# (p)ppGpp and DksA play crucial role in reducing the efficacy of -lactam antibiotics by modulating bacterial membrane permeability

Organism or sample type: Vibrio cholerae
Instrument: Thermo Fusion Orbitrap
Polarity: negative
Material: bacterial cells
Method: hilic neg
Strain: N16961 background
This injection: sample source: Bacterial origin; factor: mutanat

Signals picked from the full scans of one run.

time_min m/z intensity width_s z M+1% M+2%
0.05 132.868 2.3e5 11 - - -
0.05 134.865 1.3e5 13 - - -
0.05 134.866 7.8e4 13 - - -
0.17 164.836 7.1e4 37 - - -
0.20 160.842 2.3e5 39 1 4 97
0.85 116.928 2.5e5 11 - - -
0.85 666.060 1.4e5 7 1 44 -
0.88 255.822 6.6e4 7 - - -
0.88 321.211 6.5e4 5 - - -
0.88 257.819 6.1e4 7 - - -
0.91 265.148 1.4e7 7 1 13 4
0.91 339.200 2.3e6 9 1 20 4
0.91 293.179 1.4e6 7 1 14 4
0.91 421.227 1.3e6 9 1 19 4
0.91 309.174 1.3e6 7 1 16 -
0.91 353.200 5.6e5 9 1 16 5
0.91 473.283 3.9e5 9 1 29 5
0.91 363.125 1.2e5 7 1 14 -
0.91 337.206 1.1e5 7 1 18 -
0.91 349.109 8.1e4 7 - - -
0.94 325.184 4.9e6 7 1 19 4
0.94 311.169 4.8e6 7 1 18 4
0.94 485.283 2.3e6 7 1 32 5
0.94 297.153 1.5e6 7 1 17 4
0.94 397.227 2.0e5 7 1 19 -
0.94 197.808 1.2e5 9 - - -
0.94 195.811 9.5e4 7 - - -
0.94 441.253 8.1e4 7 1 18 -
0.94 409.146 7.5e4 7 1 21 -
0.94 199.805 6.7e4 9 - - -
0.97 719.487 6.4e6 7 1 41 10
0.97 745.503 1.8e6 7 1 43 -
0.97 717.472 1.3e6 7 1 43 -
0.97 693.472 7.9e5 7 1 40 -
0.97 747.520 3.9e5 7 1 44 11
0.97 339.254 3.3e5 7 1 19 -
0.97 275.169 2.5e5 7 1 14 -
0.97 307.159 9.5e4 7 - - -
0.97 773.534 9.5e4 7 1 46 -
0.97 817.465 8.7e4 7 - - -
0.97 162.982 8.4e4 7 - - -
1.00 691.456 4.1e5 7 1 39 -
1.00 351.291 3.7e5 5 - - -
1.00 665.440 7.0e4 7 - - -
1.03 283.264 1.2e7 7 1 20 1
1.03 112.985 2.7e6 7 1 2 -
1.03 68.996 2.6e5 9 - - -
1.03 311.296 1.6e5 7 - - -
1.03 323.259 1.4e5 7 - - -
1.03 239.129 1.1e5 9 - - -
1.03 381.241 1.0e5 5 - - -
1.06 253.218 2.8e7 9 1 17 -
1.06 255.233 2.4e7 7 1 17 1
1.06 281.249 2.8e6 7 1 20 -
1.06 585.510 8.3e5 5 - - -
1.06 630.486 7.7e5 5 1 41 -
1.06 611.526 6.1e5 5 - - -
1.06 126.905 5.7e5 7 - - -
1.06 269.249 4.2e5 7 1 16 -
1.06 351.194 3.8e5 7 - - -
1.06 353.210 3.0e5 7 - - -
1.06 251.202 2.8e5 7 - - -
1.06 241.217 2.1e5 7 1 16 -
1.06 339.194 1.3e5 5 - - -
1.06 489.241 9.5e4 5 - - -
1.06 299.223 8.3e4 5 - - -
1.06 301.239 7.5e4 7 - - -
1.09 389.291 2.9e7 7 1 24 3
1.09 374.245 1.8e7 7 1 23 3
1.09 434.266 1.7e7 7 1 25 3
1.09 227.202 1.5e7 7 1 15 1
1.09 417.322 1.4e7 7 1 25 4
1.09 420.250 4.4e6 9 1 23 3
1.09 269.212 3.9e6 7 1 18 -
1.09 375.275 3.5e6 7 1 22 -
1.09 225.186 3.1e6 7 1 14 -
1.09 410.222 2.6e6 7 1 20 29
1.09 365.247 2.5e6 7 1 22 32
1.09 403.307 2.2e6 7 1 23 3
1.09 393.278 1.9e6 7 1 21 30
1.09 372.276 9.7e5 7 1 21 -
1.09 628.470 8.7e5 7 1 37 -
1.09 583.494 8.0e5 7 - - -
1.09 602.454 6.8e5 7 1 34 -
1.09 400.307 6.7e5 7 1 27 -
1.09 390.240 4.1e5 7 1 24 -
1.09 361.187 4.0e5 5 - - -
1.09 301.166 4.0e5 5 - - -
1.09 297.244 3.5e5 7 1 15 -
1.09 785.474 3.0e5 7 1 45 33
1.09 271.228 2.6e5 9 1 20 -
1.09 347.172 2.3e5 5 - - -
1.09 325.179 2.1e5 7 - - -
1.09 277.181 2.1e5 9 1 19 -
1.09 305.189 1.7e5 7 - - -
1.09 337.179 1.4e5 7 - - -
1.09 749.497 1.4e5 5 - - -
1.09 313.079 1.2e5 7 - - -
1.09 295.228 1.2e5 9 1 24 -
1.09 213.186 1.1e5 9 - - -
1.09 211.134 1.0e5 7 - - -
1.09 233.155 8.3e4 9 1 15 -
1.09 239.202 7.8e4 7 - - -
1.11 473.218 8.4e6 7 1 29 4
1.11 459.203 1.5e6 7 1 27 -
1.11 239.060 1.0e6 7 - - -
1.11 199.170 9.1e5 7 1 14 -
1.11 449.174 7.7e5 7 1 27 33
1.11 293.176 6.1e5 7 1 19 -
1.11 456.203 4.4e5 5 1 26 -
1.11 267.197 3.9e5 9 1 20 -
1.11 243.197 3.4e5 7 - - -
1.11 223.028 3.3e5 7 - - -
1.11 361.260 2.9e5 7 1 22 -
1.11 137.024 2.1e5 7 - - -
1.11 323.223 1.6e5 7 1 23 -
1.11 240.059 1.4e5 7 - - -
1.11 197.155 1.1e5 7 - - -
1.11 299.259 8.2e4 7 - - -
1.11 285.207 8.1e4 9 - - -
1.11 241.057 7.9e4 7 - - -
1.11 287.223 6.4e4 7 - - -
1.11 185.155 6.3e4 9 - - -
1.14 215.165 4.6e5 5 - - -
1.14 241.181 4.1e5 9 1 15 -
1.14 171.139 2.1e5 7 - - -
1.14 179.071 1.1e5 7 - - -
1.14 192.067 8.3e4 5 - - -
1.14 270.208 7.9e4 5 - - -
1.14 152.035 6.2e4 11 - - -
1.17 165.041 5.4e5 7 - - -
1.17 151.040 4.3e5 7 - - -
1.17 437.241 3.9e5 7 1 21 -
1.17 157.123 3.0e5 7 - - -
1.17 233.046 2.2e5 5 - - -
1.17 183.103 1.9e5 7 - - -
1.17 225.062 1.5e5 5 - - -
1.17 213.150 1.3e5 7 - - -
1.17 182.046 1.1e5 9 - - -
1.17 489.213 7.2e4 7 - - -
1.20 481.257 2.3e6 7 1 26 -
1.20 483.273 1.3e6 7 1 25 -
1.20 129.056 5.3e5 7 - - -
1.20 509.288 4.6e5 7 1 24 -
1.20 134.894 4.2e5 9 - - -
1.20 121.029 3.2e5 14 1 8 -
1.20 253.145 2.4e5 7 - - -
1.20 144.045 2.2e5 7 - - -
1.20 162.940 2.0e5 7 - - -
1.20 197.808 1.8e5 7 - - -
1.20 146.966 1.6e5 7 - - -
1.20 195.811 1.5e5 7 - - -
1.20 136.892 1.3e5 9 - - -
1.20 135.921 1.2e5 7 - - -
1.20 135.045 1.2e5 11 - - -
1.20 163.076 1.1e5 7 - - -
1.20 199.805 8.5e4 7 - - -
1.20 267.114 8.1e4 7 - - -
1.20 445.187 6.5e4 7 - - -
1.23 455.242 2.5e5 7 - - -
1.23 146.025 1.1e5 7 - - -
1.26 285.126 1.1e5 5 - - -
1.26 149.061 1.0e5 9 - - -
1.29 452.278 2.7e6 5 1 24 -
1.29 688.493 1.7e6 7 1 41 -
1.29 450.263 1.6e6 5 1 24 -
1.29 686.477 9.5e5 7 1 40 -
1.29 478.294 8.8e5 5 - - -
1.29 714.508 6.9e5 7 1 40 -
1.29 165.056 5.5e5 7 - - -
1.29 424.247 4.3e5 5 1 21 -
1.29 115.040 2.2e5 7 - - -
1.29 131.071 2.1e5 5 - - -
1.29 297.134 2.1e5 7 - - -
1.29 348.276 2.0e5 5 - - -
1.29 128.017 1.9e5 5 - - -
1.29 357.156 1.7e5 5 - - -
1.29 229.029 1.7e5 5 - - -
1.29 171.103 1.1e5 7 - - -
1.29 145.050 1.1e5 7 - - -
1.29 211.010 1.0e5 5 - - -
1.29 241.073 9.3e4 5 - - -
1.29 333.111 8.2e4 5 - - -
1.29 422.232 8.0e4 5 - - -
1.29 172.007 8.0e4 5 - - -
1.29 238.072 7.5e4 7 - - -
1.29 167.035 7.3e4 7 - - -
1.29 407.221 7.1e4 5 - - -
1.29 343.140 6.9e4 5 - - -
1.29 342.240 6.4e4 5 - - -
1.29 362.255 6.4e4 5 - - -
1.32 127.040 1.1e5 9 - - -
1.32 314.209 6.7e4 7 - - -
1.35 149.028 2.9e5 12 1 5 5
1.35 243.172 2.0e5 16 1 15 -
1.35 487.306 1.2e5 11 1 25 31
1.35 187.025 1.1e5 11 - - -
1.38 374.222 1.5e5 12 1 18 27
1.38 217.003 1.3e5 16 1 9 -
1.41 87.009 9.9e4 12 - - -
1.44 147.066 3.6e5 14 1 6 -
1.44 137.024 9.4e4 11 - - -
1.44 162.078 7.0e4 12 - - -
1.47 354.142 1.3e5 12 1 15 -
1.50 116.928 2.8e5 21 - - -
1.50 125.035 2.6e5 14 1 6 -
1.50 257.819 2.1e5 5 - - -
1.50 255.822 2.0e5 5 - - -
1.50 259.816 7.7e4 7 - - -
1.53 197.808 2.5e5 7 - - -
1.53 195.811 2.0e5 7 - - -
1.53 332.697 1.7e5 9 - - -
1.53 153.868 1.4e5 9 - - -
1.53 199.805 1.2e5 7 - - -
1.53 334.694 1.2e5 9 - - -
1.53 256.767 1.1e5 9 - - -
1.53 330.700 9.2e4 9 - - -
1.53 155.866 8.5e4 9 - - -
1.53 482.559 7.3e4 9 - - -
1.53 408.627 7.3e4 7 - - -
1.53 406.630 6.8e4 9 - - -
1.53 480.562 6.8e4 7 - - -
1.53 316.723 6.8e4 7 - - -
1.56 134.895 1.4e6 12 - - -
1.56 293.055 5.2e5 12 1 10 33
1.56 136.892 4.5e5 12 - - -
1.56 160.842 3.1e5 12 - - -
1.56 162.839 3.0e5 12 - - -
1.56 330.098 2.6e5 16 1 13 34
1.56 92.928 2.0e5 14 - - -
1.56 135.895 1.5e5 12 1 6 38
1.56 332.059 1.5e5 16 1 10 32
1.56 94.925 1.4e5 14 - - -
1.56 258.764 1.3e5 11 - - -
1.56 181.051 1.2e5 20 1 14 -
1.56 162.842 1.2e5 11 - - -
1.56 164.839 1.1e5 11 - - -
1.56 220.971 1.0e5 11 - - -
1.56 182.834 9.9e4 9 - - -
1.56 184.831 9.4e4 11 - - -
1.56 164.836 9.2e4 11 - - -
1.56 194.906 9.2e4 7 - - -
1.56 260.762 8.5e4 11 - - -
1.56 115.921 8.2e4 9 - - -
1.56 132.900 6.8e4 12 - - -
1.59 108.902 9.4e5 53 - - -
1.59 110.899 6.3e5 53 - - -
1.59 309.084 4.7e5 18 1 13 -
1.59 345.061 1.2e5 18 1 17 36
1.62 112.896 9.8e4 53 - - -
1.62 158.939 9.2e4 21 - - -
1.73 111.020 5.3e6 18 1 5 -
1.73 166.051 1.1e5 18 - - -
1.79 146.997 7.5e4 20 - - -
1.85 298.070 7.5e4 46 1 13 33
1.85 263.044 7.1e4 25 - - -
1.85 165.019 6.3e4 11 - - -
1.88 137.036 9.7e4 27 - - -
2.03 839.338 6.2e4 28 1 21 37
2.06 142.973 4.5e5 25 - - -
2.06 195.976 2.2e5 25 - - -
2.06 87.972 1.9e5 25 - - -
2.06 193.979 1.7e5 25 - - -
2.06 144.970 1.5e5 25 - - -
2.06 125.946 1.5e5 25 - - -
2.06 123.949 1.4e5 27 - - -
2.06 89.969 1.4e5 25 - - -
2.06 197.973 1.2e5 23 - - -
2.06 329.483 7.1e4 21 - - -
2.06 330.481 6.3e4 18 - - -
2.09 140.976 4.3e5 25 - - -
2.09 70.946 3.9e5 28 - - -
2.09 836.675 9.0e4 21 3 115 -
2.09 462.990 8.5e4 25 1 34 66
2.09 695.333 7.4e4 30 1 21 60
2.09 837.507 6.5e4 21 - - -
2.09 409.986 6.3e4 21 1 36 67
2.09 696.664 6.1e4 27 - - -
2.12 450.263 6.9e4 14 1 24 -
2.15 72.943 3.3e5 30 - - -
2.15 838.007 1.5e5 25 1 43 53
2.15 94.990 9.1e4 23 - - -
2.15 301.983 6.9e4 21 - - -
2.15 693.336 6.4e4 23 1 16 -
2.18 80.975 1.4e5 20 - - -
2.18 836.010 1.1e5 25 - - -
2.18 837.341 9.0e4 30 - - -
2.18 838.672 7.7e4 28 3 85 -
2.18 694.667 7.5e4 28 1 22 -
2.18 694.002 7.3e4 23 1 16 99
2.18 82.972 6.5e4 18 - - -
2.18 838.506 6.2e4 21 2 106 -
2.18 74.940 6.2e4 28 - - -
2.21 116.035 8.3e4 20 - - -
2.24 117.019 2.8e5 16 1 4 -
2.27 101.024 2.1e6 7 1 4 -
2.27 75.009 1.1e5 18 - - -
2.27 129.056 8.4e4 25 - - -
2.30 257.044 6.5e5 11 1 8 32
2.30 360.072 3.8e5 12 1 14 28
2.30 293.055 2.2e5 12 1 10 -
2.30 162.842 8.8e4 9 - - -
2.30 190.018 8.6e4 11 - - -
2.30 164.839 7.6e4 7 - - -
2.33 279.039 1.2e7 11 1 10 33
2.33 171.008 4.6e5 9 1 4 34
2.33 162.839 2.2e5 12 - - -
2.33 160.842 2.1e5 14 - - -
2.33 182.834 7.9e4 11 - - -
2.33 184.831 7.8e4 12 - - -
2.33 164.836 6.8e4 14 - - -
2.36 122.025 8.4e6 7 1 6 -
2.36 134.895 8.9e5 23 - - -
2.36 133.051 5.8e5 11 1 5 3
2.36 136.892 2.7e5 21 - - -
2.36 229.156 1.5e5 11 1 13 -
2.36 282.896 1.4e5 28 - - -
2.36 318.873 1.4e5 18 1 5 108
2.36 110.976 1.3e5 7 - - -
2.36 115.004 1.3e5 21 1 6 -
2.36 355.045 1.1e5 7 - - -
2.36 135.895 1.1e5 16 - - -
2.36 284.894 9.9e4 28 - - -
2.36 258.764 8.2e4 27 - - -
2.36 332.697 7.1e4 27 - - -
2.36 304.896 6.2e4 11 - - -
2.39 145.050 5.4e6 9 1 6 1
2.39 127.040 2.3e5 9 1 6 -
2.39 101.061 1.2e5 12 - - -
2.39 366.094 1.2e5 7 - - -
2.39 197.808 8.0e4 32 - - -
2.39 151.061 6.5e4 18 - - -
2.41 195.811 6.4e4 32 - - -
2.44 155.010 3.4e6 7 1 5 1
2.44 111.020 1.8e6 7 1 4 -
2.44 399.079 1.5e6 7 1 15 2
2.44 430.110 8.1e4 7 - - -
2.47 89.024 2.9e6 9 1 3 1
2.47 162.957 8.1e4 9 - - -
2.50 333.094 3.1e5 9 1 14 -
2.50 134.047 1.7e5 25 - - -
2.53 325.079 6.4e4 9 - - -
2.53 330.204 6.3e4 11 1 16 -
2.56 135.031 5.4e6 30 1 5 -
2.56 303.083 3.5e5 28 1 11 2
2.56 136.028 8.1e4 30 1 5 -
2.56 92.025 7.3e4 30 - - -
2.59 243.062 3.6e6 28 1 10 1
2.59 306.058 2.4e5 21 1 10 -
2.59 142.975 1.4e5 30 1 4 -
2.59 208.964 1.3e5 25 1 6 33
2.59 379.101 9.5e4 20 1 17 -
2.59 215.140 7.2e4 7 - - -
2.59 231.045 6.2e4 9 - - -
2.62 289.068 3.8e5 20 1 9 2
2.62 286.177 8.0e4 12 1 18 -
2.68 274.094 9.8e6 9 1 12 1
2.68 549.194 1.3e6 7 1 23 4
2.68 310.070 1.1e6 9 1 12 32
2.68 518.163 8.0e5 9 1 21 4
2.68 337.089 1.3e5 9 1 14 -
2.68 281.043 6.4e4 35 - - -
2.71 348.026 1.9e5 9 1 12 39
2.74 324.095 3.4e5 41 1 14 -
2.77 218.103 1.3e6 7 1 10 -
2.77 160.061 6.4e5 7 1 6 -
2.77 231.135 5.5e5 7 1 11 -
2.77 300.182 5.1e5 7 1 16 -
2.77 254.080 1.6e5 7 - - -
2.80 152.996 6.2e5 5 - - -
2.80 131.035 4.2e5 16 1 5 -
2.80 103.040 3.0e5 11 - - -
2.80 421.110 1.9e5 7 1 15 -
2.80 343.199 1.3e5 7 - - -
2.80 161.045 9.8e4 9 - - -
2.80 74.025 8.9e4 9 - - -
2.80 302.172 8.4e4 9 - - -
2.80 357.214 6.7e4 11 1 16 -
2.80 144.030 6.3e4 11 - - -
2.83 128.035 4.2e6 7 1 5 -
2.83 283.069 2.3e6 7 1 10 -
2.83 177.040 1.9e6 9 1 7 1
2.83 146.046 1.4e6 7 1 5 -
2.83 137.035 1.0e6 7 1 6 -
2.83 258.146 3.8e5 7 1 11 -
2.83 185.022 3.7e5 18 - - -
2.83 217.119 3.6e5 7 1 10 -
2.83 87.009 3.5e5 9 1 3 -
2.83 288.157 2.4e5 7 1 12 -
2.83 165.023 2.1e5 7 - - -
2.83 200.056 2.0e5 7 - - -
2.83 187.098 1.8e5 7 - - -
2.83 244.130 1.7e5 9 - - -
2.83 187.072 1.7e5 7 - - -
2.83 75.009 1.6e5 9 - - -
2.83 116.035 1.5e5 9 - - -
2.83 274.141 1.5e5 7 - - -
2.83 93.046 1.3e5 7 - - -
2.83 187.109 1.3e5 9 1 9 -
2.83 211.001 1.3e5 7 - - -
